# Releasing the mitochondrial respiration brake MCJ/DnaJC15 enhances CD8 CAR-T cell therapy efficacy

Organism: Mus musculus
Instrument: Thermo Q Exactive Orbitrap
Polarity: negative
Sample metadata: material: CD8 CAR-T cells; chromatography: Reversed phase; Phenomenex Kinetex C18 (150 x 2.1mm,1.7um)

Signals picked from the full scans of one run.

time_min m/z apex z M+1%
1.97 643.334 4.1e5 - -
1.97 279.124 3.4e5 - -
1.97 686.404 2.3e5 - -
1.97 329.176 1.9e5 - -
1.97 676.346 1.4e5 - -
1.97 764.435 1.4e5 - -
1.97 353.233 1.3e5 - -
1.97 99.009 1.3e5 - -
1.97 697.414 1.2e5 - -
1.97 241.181 9.9e4 - -
1.97 109.030 9.2e4 - -
1.97 168.030 4.1e5 - -
1.97 670.394 3.2e5 - -
1.97 695.398 2.7e5 - -
1.97 145.051 2.4e5 - -
1.97 588.331 2.2e5 - -
1.97 477.271 1.3e5 - -
1.97 166.994 1.1e5 - -
1.98 459.224 1.9e5 - -
1.98 620.357 1.5e5 - -
1.98 594.305 1.2e5 - -
1.98 103.040 1.1e5 - -
1.98 330.237 1.0e5 - -
1.98 277.145 4.6e5 - -
1.98 710.389 2.9e5 - -
1.98 311.186 1.9e5 - -
1.98 373.223 1.9e5 - -
1.98 417.249 1.6e5 - -
1.98 876.524 1.6e5 - -
1.99 281.139 5.2e5 - -
1.99 713.352 3.6e5 1 39
1.99 231.124 3.6e5 - -
1.99 747.566 3.5e5 - -
1.99 924.537 2.5e5 - -
1.99 599.321 2.0e5 - -
1.99 648.352 1.7e5 - -
1.99 520.305 1.7e5 - -
1.99 626.332 1.7e5 - -
1.99 461.249 1.6e5 - -
1.99 780.430 1.3e5 - -
1.99 844.534 1.2e5 - -
1.99 461.276 1.1e5 - -
1.99 616.362 1.0e5 - -
1.99 299.186 5.6e5 - -
1.99 271.192 5.3e5 - -
1.99 181.087 2.5e5 - -
1.99 657.382 2.2e5 - -
1.99 718.394 1.7e5 - -
1.99 682.357 1.6e5 - -
1.99 722.389 1.6e5 - -
2.00 329.197 2.4e5 - -
2.00 874.509 2.2e5 - -
2.00 97.030 2.2e5 - -
2.00 329.288 1.3e5 - -
2.00 638.332 1.1e5 - -
2.00 329.233 5.9e5 - -
2.00 381.232 5.2e5 - -
2.00 353.215 3.0e5 - -
2.00 532.268 2.5e5 - -
2.00 217.108 2.5e5 - -
2.00 676.383 2.0e5 - -
2.00 736.441 1.7e5 - -
2.00 443.229 1.5e5 - -
2.00 573.329 1.4e5 - -
2.00 295.119 1.1e5 - -
2.00 718.358 9.9e4 - -
2.01 177.092 5.9e5 - -
2.01 682.394 4.3e5 - -
2.01 373.187 4.2e5 - -
2.01 662.331 1.6e5 - -
2.01 165.092 1.5e5 - -
2.01 650.368 4.8e5 1 37
2.01 216.169 1.7e5 - -
2.01 109.030 1.2e5 - -
2.01 322.214 1.1e5 - -
2.01 417.212 5.7e5 1 31
2.01 569.366 4.8e5 - -
2.01 351.221 3.9e5 - -
2.01 255.160 3.9e5 - -
2.01 664.347 3.8e5 1 35
2.01 713.375 2.7e5 - -
2.01 215.129 2.3e5 - -
2.01 753.383 2.3e5 - -
2.01 776.436 2.3e5 - -
2.01 904.519 2.1e5 - -
2.01 465.318 1.9e5 - -
2.01 475.255 1.6e5 - -
2.01 161.046 1.6e5 - -
2.01 478.294 1.6e5 - -
2.01 699.361 1.3e5 - -
2.01 696.373 1.3e5 - -
2.01 543.445 1.2e5 - -
2.01 269.070 1.2e5 - -
2.02 473.283 4.4e5 1 31
2.02 221.155 3.9e5 - -
2.02 343.176 3.6e5 - -
2.02 469.283 2.4e5 - -
2.02 356.172 2.2e5 - -
2.02 683.341 2.2e5 - -
2.02 141.092 2.1e5 - -
